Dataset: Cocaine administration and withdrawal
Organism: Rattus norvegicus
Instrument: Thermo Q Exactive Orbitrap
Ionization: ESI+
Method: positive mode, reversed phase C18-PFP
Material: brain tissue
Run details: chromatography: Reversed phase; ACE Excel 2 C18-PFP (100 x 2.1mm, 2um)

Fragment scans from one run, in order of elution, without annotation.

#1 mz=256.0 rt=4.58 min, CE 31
185.0 8
194.1 10
195.2 33
196.1 12
199.0 13
207.2 8
209.1 22
210.0 10
211.0 14
213.0 11
223.0 28
224.1 13
225.1 17
227.0 31
237.1 100
238.2 33
239.1 24
241.0 11

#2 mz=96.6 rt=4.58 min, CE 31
55.2 100
67.0 4
69.1 85
79.1 54

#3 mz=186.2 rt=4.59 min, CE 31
110.2 75
111.1 8
123.1 16
126.1 9
139.1 12
140.2 11
141.1 12
143.1 12
149.2 11
151.1 11
153.1 14
154.1 10
155.1 8
157.0 22
167.0 100
168.3 58
169.0 69
170.1 8

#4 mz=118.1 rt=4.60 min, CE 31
72.1 100

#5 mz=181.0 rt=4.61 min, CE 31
132.3 5
133.1 56
134.1 100
135.1 20
149.0 39
160.9 2
162.1 5
163.1 9

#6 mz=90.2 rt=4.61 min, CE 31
57.2 4
58.1 3
59.3 2
60.2 2
61.4 31
62.1 47
72.1 100
73.2 11
74.2 2

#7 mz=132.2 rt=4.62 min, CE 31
86.1 100

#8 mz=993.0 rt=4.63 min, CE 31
477.8 17
519.5 15
750.2 31
764.6 29
824.5 18
846.7 18
863.5 35
875.6 16
893.3 29
935.5 18
940.7 16
948.7 42
963.5 32
973.3 31
974.5 100
975.5 58
976.5 27
977.7 21

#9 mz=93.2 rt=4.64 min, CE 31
57.3 41
61.2 100
75.1 69

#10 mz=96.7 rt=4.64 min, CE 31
55.2 71
67.1 5
69.1 100
79.2 38
97.1 6

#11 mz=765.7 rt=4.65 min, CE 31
270.4 34
453.3 37
563.4 48
570.4 34
576.5 30
637.2 85
650.6 28
652.8 28
681.6 34
707.9 57
718.6 33
736.3 46
743.4 39
746.7 53
747.6 100
748.4 68
749.6 53
759.7 58

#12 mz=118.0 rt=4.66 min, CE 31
72.1 100

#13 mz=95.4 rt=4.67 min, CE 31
63.2 12
67.1 100
68.1 12
69.1 12
95.0 10

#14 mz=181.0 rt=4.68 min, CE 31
132.2 4
133.2 64
134.1 100
135.1 23
136.2 2
149.0 22
161.0 2
162.0 4
163.1 11

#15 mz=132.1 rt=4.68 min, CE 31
86.1 100

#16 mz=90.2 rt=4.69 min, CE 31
58.1 3
59.3 4
61.5 33
62.2 47
72.1 100
73.2 4
90.2 3

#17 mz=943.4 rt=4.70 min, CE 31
388.2 22
391.9 22
514.2 32
520.9 21
622.5 25
672.3 28
728.5 20
749.5 45
814.5 23
827.3 26
872.4 20
882.4 24
885.6 25
907.1 39
924.5 37
925.6 100
926.5 43
929.8 23

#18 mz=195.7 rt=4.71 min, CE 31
89.1 2
133.1 4
135.1 3
137.0 3
139.0 3
149.1 7
150.2 2
151.1 18
153.1 3
154.1 5
163.1 32
164.0 100
167.2 6
177.1 25
178.0 17
179.1 3
181.7 2

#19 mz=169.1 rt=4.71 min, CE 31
107.2 5
109.1 5
113.1 3
123.1 14
124.2 2
125.1 3
136.9 100
140.3 2
141.1 32
150.1 85
151.1 95
152.1 4
154.8 3

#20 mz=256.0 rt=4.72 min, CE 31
239.1 100

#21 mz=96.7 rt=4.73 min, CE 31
55.1 66
67.2 7
67.9 7
69.1 89
70.1 4
79.1 100
97.0 19

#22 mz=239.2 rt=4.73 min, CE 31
133.2 21
134.2 2
147.1 100
148.1 8
175.2 90
176.1 9
179.1 3
188.1 5
206.0 3
221.1 18

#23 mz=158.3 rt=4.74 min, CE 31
57.1 3
102.1 100
103.2 5
116.1 5
158.3 2

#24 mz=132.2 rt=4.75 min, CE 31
86.1 100

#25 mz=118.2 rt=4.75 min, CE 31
72.1 100

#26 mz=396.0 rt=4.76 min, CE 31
153.1 100
166.1 16
212.1 22
264.8 64
273.0 16
348.5 17
350.0 55
351.1 17
352.1 9
363.1 26
364.0 13
365.1 18
366.6 16
367.2 18
377.2 37
378.2 35
379.4 13
380.8 11

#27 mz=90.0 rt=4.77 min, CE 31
57.1 5
58.2 2
59.5 3
61.4 43
62.2 39
72.1 100

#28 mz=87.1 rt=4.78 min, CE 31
55.2 4
69.1 100

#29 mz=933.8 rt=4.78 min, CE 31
304.1 31
632.5 32
674.5 29
676.6 28
689.3 29
786.7 45
805.4 43
813.5 38
868.2 38
873.9 38
876.4 63
882.0 65
887.4 47
892.8 43
896.3 72
914.3 56
915.3 100
916.6 73

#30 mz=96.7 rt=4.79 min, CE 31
55.1 100
67.1 4
68.2 4
69.1 82
79.2 61
96.8 3
